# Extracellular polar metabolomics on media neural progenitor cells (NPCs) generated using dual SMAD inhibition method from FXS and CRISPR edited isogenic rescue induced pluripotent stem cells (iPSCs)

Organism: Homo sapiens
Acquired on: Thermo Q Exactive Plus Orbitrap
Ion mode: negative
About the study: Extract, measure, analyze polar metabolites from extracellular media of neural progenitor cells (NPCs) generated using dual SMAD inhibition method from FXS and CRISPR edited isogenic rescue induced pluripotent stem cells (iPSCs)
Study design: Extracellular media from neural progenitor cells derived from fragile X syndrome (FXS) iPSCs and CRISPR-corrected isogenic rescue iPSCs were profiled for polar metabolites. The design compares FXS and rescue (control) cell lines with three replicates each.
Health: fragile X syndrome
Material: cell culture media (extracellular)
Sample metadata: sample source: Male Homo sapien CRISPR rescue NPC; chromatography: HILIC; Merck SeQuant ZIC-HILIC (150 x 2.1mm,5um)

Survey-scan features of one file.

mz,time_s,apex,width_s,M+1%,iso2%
160.051,529,5.2e5,6,-,-
144.056,529,5.0e5,7,-,-
198.078,529,4.9e5,6,-,-
149.046,529,4.7e5,7,-,-
216.088,529,4.7e5,6,-,-
202.073,529,4.7e5,9,-,-
146.035,529,4.5e5,6,-,-
116.024,529,4.4e5,6,-,-
119.024,529,4.3e5,6,-,-
133.040,529,4.2e5,6,-,-
173.046,529,4.2e5,9,-,-
213.089,529,4.0e5,6,-,-
214.073,529,4.0e5,6,-,-
146.071,529,3.8e5,7,-,-
124.050,529,3.8e5,11,-,-
201.078,529,3.7e5,6,-,-
210.078,529,3.7e5,7,-,-
177.077,529,3.5e5,10,-,-
173.082,529,3.5e5,9,-,-
158.046,529,3.5e5,6,-,-
183.067,529,3.3e5,6,-,-
184.062,529,3.2e5,10,-,-
89.013,529,3.2e5,6,-,-
225.089,529,3.1e5,4,-,-
156.056,529,3.0e5,6,-,-
190.073,529,3.0e5,9,-,-
174.066,529,2.9e5,6,-,-
228.089,529,2.8e5,6,-,-
185.082,529,2.7e5,6,-,-
196.062,529,2.6e5,6,-,-
212.094,529,2.5e5,6,-,-
164.046,529,2.5e5,10,-,-
135.055,529,2.4e5,7,-,-
199.062,529,2.4e5,7,-,-
200.094,529,2.3e5,7,-,-
123.019,529,2.3e5,9,-,-
138.066,529,2.2e5,26,-,-
119.060,529,2.2e5,7,-,-
203.093,529,2.2e5,6,-,-
191.057,529,2.2e5,7,-,-
161.082,529,2.2e5,7,-,-
135.030,529,2.1e5,11,-,-
158.071,529,2.1e5,7,-,-
150.030,529,2.1e5,9,-,-
211.073,529,2.1e5,7,-,-
204.089,529,2.1e5,6,-,-
139.050,529,2.0e5,19,-,-
178.061,529,2.0e5,9,-,-
166.061,529,2.0e5,9,-,-
142.040,529,2.0e5,6,-,-
158.035,529,2.0e5,6,-,-
108.055,529,1.9e5,14,-,-
205.073,529,1.9e5,7,-,-
160.062,529,1.8e5,11,-,-
120.019,529,1.8e5,7,-,-
224.094,529,1.8e5,3,-,-
191.093,529,1.8e5,6,-,-
226.073,529,1.7e5,4,-,-
243.100,529,1.7e5,6,-,-
199.073,529,1.7e5,6,-,-
152.045,529,1.7e5,9,-,-
162.077,529,1.7e5,10,-,-
169.051,529,1.7e5,7,-,-
203.057,529,1.6e5,7,-,-
164.082,529,1.6e5,24,-,-
176.057,529,1.6e5,9,-,-
176.045,529,1.6e5,16,-,-
148.062,529,1.6e5,11,-,-
185.046,529,1.6e5,6,-,-
230.104,529,1.6e5,5,-,-
217.072,529,1.6e5,9,-,-
172.051,529,1.5e5,6,-,-
135.019,529,1.5e5,7,-,-
165.077,529,1.5e5,9,-,-
134.071,529,1.4e5,10,-,-
232.084,529,1.4e5,4,-,-
182.046,529,1.3e5,9,-,-
162.030,529,1.3e5,6,-,-
135.067,529,1.3e5,10,-,-
218.068,529,1.2e5,6,-,-
96.055,529,1.2e5,23,-,-
240.089,529,1.2e5,7,-,-
213.078,529,1.2e5,6,-,-
223.073,529,1.2e5,8,-,-
227.105,529,1.2e5,6,-,-
149.035,529,1.2e5,9,-,-
188.093,529,1.2e5,6,-,-
267.100,529,1.1e5,4,-,-
177.040,529,1.1e5,34,-,-
220.084,529,1.1e5,5,-,-
181.051,529,1.1e5,4,-,-
251.105,529,1.1e5,3,-,-
271.095,529,1.0e5,3,-,-
256.084,529,1.0e5,4,-,-
176.082,529,1.0e5,6,-,-
246.099,529,1.0e5,5,-,-
244.084,529,9.8e4,7,-,-
126.019,529,9.2e4,19,-,-
269.116,529,9.0e4,9,-,-
282.111,529,8.8e4,6,-,-
